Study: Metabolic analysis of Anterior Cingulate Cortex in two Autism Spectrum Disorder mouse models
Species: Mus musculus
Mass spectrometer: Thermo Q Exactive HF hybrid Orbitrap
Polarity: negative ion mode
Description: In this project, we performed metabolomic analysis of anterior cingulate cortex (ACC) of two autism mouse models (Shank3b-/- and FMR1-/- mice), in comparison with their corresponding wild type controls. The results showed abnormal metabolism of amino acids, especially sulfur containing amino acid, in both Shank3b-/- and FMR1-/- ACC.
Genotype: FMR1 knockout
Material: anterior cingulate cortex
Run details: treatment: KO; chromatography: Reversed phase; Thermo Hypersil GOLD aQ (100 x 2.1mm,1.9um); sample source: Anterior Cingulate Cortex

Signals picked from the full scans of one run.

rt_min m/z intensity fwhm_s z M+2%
1.32 241.092 1.5e6 4 - -
1.32 505.998 1.5e6 6 1 22
1.32 495.043 1.4e6 5 - -
1.32 392.046 1.4e6 5 - -
1.32 577.046 1.4e6 5 - -
1.32 256.024 1.3e6 4 - -
1.34 128.036 4.0e7 4 1 -
1.34 281.087 8.6e6 4 - -
1.34 297.061 7.7e6 4 1 -
1.34 210.039 4.1e6 5 - -
1.34 226.013 2.4e6 5 - -
1.34 267.108 1.8e6 4 - -
1.34 239.116 1.8e6 5 1 -
1.34 423.995 1.3e6 5 1 19
1.35 114.056 7.9e6 5 1 -
1.35 173.010 1.7e6 6 - -
1.35 196.060 1.6e6 4 - -
1.35 212.034 1.3e6 4 - -
1.37 167.022 2.2e6 4 - -
1.38 129.020 1.8e6 6 - -
1.38 222.099 1.7e6 4 - -
1.40 116.072 6.8e6 9 1 -
1.40 198.075 2.3e6 9 1 -
1.40 214.049 1.6e6 9 1 7
1.40 305.024 1.4e6 8 1 -
1.41 141.017 4.6e7 16 1 1
1.41 336.972 4.3e6 9 1 13
1.41 320.998 3.6e6 9 1 7
1.41 238.995 3.4e6 9 1 6
1.41 434.949 3.4e6 7 1 21
1.41 418.975 3.1e6 7 1 15
1.41 223.021 2.8e6 10 1 -
1.41 127.002 2.7e6 16 - -
1.41 352.946 2.4e6 8 1 21
1.41 516.952 1.7e6 7 1 24
1.41 403.001 1.6e6 7 1 -
1.41 450.923 1.4e6 8 1 29
1.41 532.926 1.4e6 7 1 32
1.41 254.968 1.4e6 10 1 15
1.43 156.991 2.8e7 15 1 7
1.43 142.976 1.7e6 12 - -
1.45 513.932 1.5e6 10 1 20
1.45 415.955 1.4e6 12 - -
1.45 431.929 1.4e6 13 1 16
1.49 333.951 1.6e6 18 - -
1.51 317.977 1.6e6 18 - -
1.52 145.099 1.3e6 27 - -
1.56 115.921 5.1e6 67 - -
1.58 111.020 9.0e6 11 1 -
1.62 160.936 1.9e6 2 - -
1.68 160.936 3.6e6 3 - -
1.72 148.044 3.1e6 11 1 4
1.77 160.936 5.2e6 5 - -
1.79 160.936 5.8e6 2 - -
1.88 151.027 4.6e6 1 - -
1.92 116.929 1.8e7 20 - -
1.94 180.067 8.1e6 12 1 -
1.95 135.032 4.6e7 6 - -
1.96 238.913 1.4e6 46 - -
1.98 135.032 5.1e7 2 1 -
1.98 116.929 1.8e7 2 - -
1.99 160.936 5.0e6 10 - -
1.99 234.957 2.2e6 11 1 -
1.99 117.929 2.0e6 131 - -
1.99 151.027 2.1e7 12 - -
1.99 251.970 4.5e6 13 - -
2.00 250.973 3.2e6 13 - -
2.00 327.987 1.5e6 12 - -
2.02 250.952 1.8e6 11 - -
2.11 160.936 5.3e6 5 - -
2.15 160.936 5.0e6 1 - -
2.19 160.936 4.9e6 8 - -
2.20 243.063 7.0e6 14 1 -
2.23 234.976 1.7e7 489 - -
2.23 236.972 6.3e6 487 - -
2.23 284.268 1.3e6 776 - -
2.25 370.923 1.7e6 301 - -
2.25 235.974 2.8e7 490 - -
2.25 369.926 1.7e6 303 - -
2.27 158.940 3.4e6 41 - -
2.31 307.048 3.4e6 8 - -
2.32 130.088 3.1e7 7 1 -
2.32 116.929 1.8e7 201 - -
2.32 306.050 1.4e6 8 - -
2.33 160.936 4.8e6 3 - -
2.40 283.265 7.2e6 765 - -
2.40 160.936 4.3e6 4 - -
2.59 160.936 3.6e6 13 - -
2.79 160.936 3.5e6 1 - -
2.85 160.936 3.3e6 4 - -
2.95 160.936 3.3e6 5 - -
2.99 160.936 3.5e6 5 - -
3.05 160.936 3.4e6 2 - -
3.16 160.936 3.4e6 2 - -
3.22 160.936 3.4e6 4 - -
3.23 267.074 4.0e7 23 1 1
3.25 194.906 2.2e6 39 - -
3.25 160.936 3.4e6 3 - -
3.47 282.085 2.8e6 23 1 1
3.51 160.936 2.9e6 6 - -
